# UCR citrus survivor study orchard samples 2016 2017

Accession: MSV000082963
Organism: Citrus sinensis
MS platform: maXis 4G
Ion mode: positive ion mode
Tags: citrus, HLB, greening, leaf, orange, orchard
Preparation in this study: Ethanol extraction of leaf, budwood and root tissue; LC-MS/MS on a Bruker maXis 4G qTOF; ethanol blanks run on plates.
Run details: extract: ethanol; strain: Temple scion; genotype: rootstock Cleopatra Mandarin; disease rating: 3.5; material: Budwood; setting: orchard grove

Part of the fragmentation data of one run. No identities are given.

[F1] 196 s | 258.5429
105.0335 85
111.0475 32
201.0531 65
205.0561 76
215.0164 29
215.0349 31
217.0871 36
227.0833 38
229.0449 41
230.0501 36
234.9482 59
236.9453 59
244.0244 35
244.0657 38
250.0639 100
252.9099 32
252.9493 54
254.0439 33

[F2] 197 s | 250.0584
105.0342 16
137.0338 14
145.0469 13
147.0448 10
149.0631 17
161.0081 9
161.0942 15
185.9974 10
189.0476 13
190.0539 9
195.1041 13
198.0551 10
215.1287 11
216.0698 36
219.1682 13
229.1039 10
238.0442 9
250.0555 100

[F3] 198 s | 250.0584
115.0363 8
127.0370 10
142.9985 8
145.0496 9
152.9852 8
161.0562 9
175.0309 8
177.0051 11
178.0556 7
179.0478 8
189.0397 10
189.0760 8
191.0340 8
195.0993 13
211.0316 13
222.0541 7
233.0514 9
250.0608 100

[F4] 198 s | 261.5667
85.0269 4
98.9728 3
158.9971 5
177.0046 3
195.0983 5
198.0462 4
201.0011 3
207.0607 5
219.0165 3
219.0615 3
228.0632 3
241.0540 5
243.0647 3
243.1071 5
244.9977 4
250.0581 100
251.0613 11
254.0444 7

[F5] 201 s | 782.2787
147.0447 3
162.0190 3
179.0485 6
180.0473 3
207.0619 10
215.0278 5
215.0696 7
229.0856 3
233.0601 4
257.0792 66
258.0836 8
308.0878 22
313.1417 100
314.1449 21
369.1157 3
470.1486 4
779.2856 3
782.2846 57

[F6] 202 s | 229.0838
126.0124 5
131.0490 13
147.0352 6
156.0579 4
158.0718 4
159.0407 8
167.0489 5
175.0375 21
177.1280 4
187.0397 8
187.0743 6
187.9692 7
188.9342 4
189.0505 6
196.1011 4
208.0621 6
213.0559 5
229.0842 100

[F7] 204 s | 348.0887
163.0377 16
175.0380 18
177.0492 17
225.1209 16
229.0852 20
245.9785 15
259.0385 57
260.0484 38
266.1002 18
275.0760 17
286.0706 28
287.1302 19
300.1153 15
302.0838 27
312.1177 19
315.0929 22
330.0917 19
348.0840 100

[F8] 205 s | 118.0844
96.5144 12
110.0496 6
118.0842 100

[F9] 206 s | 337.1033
119.0926 7
175.1108 8
177.0536 14
193.0790 6
198.0382 8
209.1201 6
213.0416 6
261.0489 5
272.1218 13
312.9197 6
314.1015 5
316.1126 9
317.1812 7
318.1226 8
323.1048 5
330.9401 5
332.0273 6
337.1039 100

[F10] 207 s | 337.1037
115.0528 8
140.9873 7
145.0256 10
157.0122 6
160.0285 9
167.0815 8
170.0961 8
177.0542 12
215.0161 9
229.0929 10
259.0850 8
261.0631 7
272.1822 6
278.1409 7
282.0790 9
293.9771 8
294.9365 17
337.1043 100

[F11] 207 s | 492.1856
134.0580 3
188.0692 66
189.0728 11
244.1313 100
245.1350 12
492.1837 2

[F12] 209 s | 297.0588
105.0325 41
118.9817 6
119.0882 6
121.0638 71
122.0663 10
147.0423 100
152.1102 21
157.0692 7
178.0820 22
187.0782 6
202.0954 9
204.1012 6
212.0652 5
234.8993 6
237.0761 6
254.1535 8
266.1144 6
287.1444 7
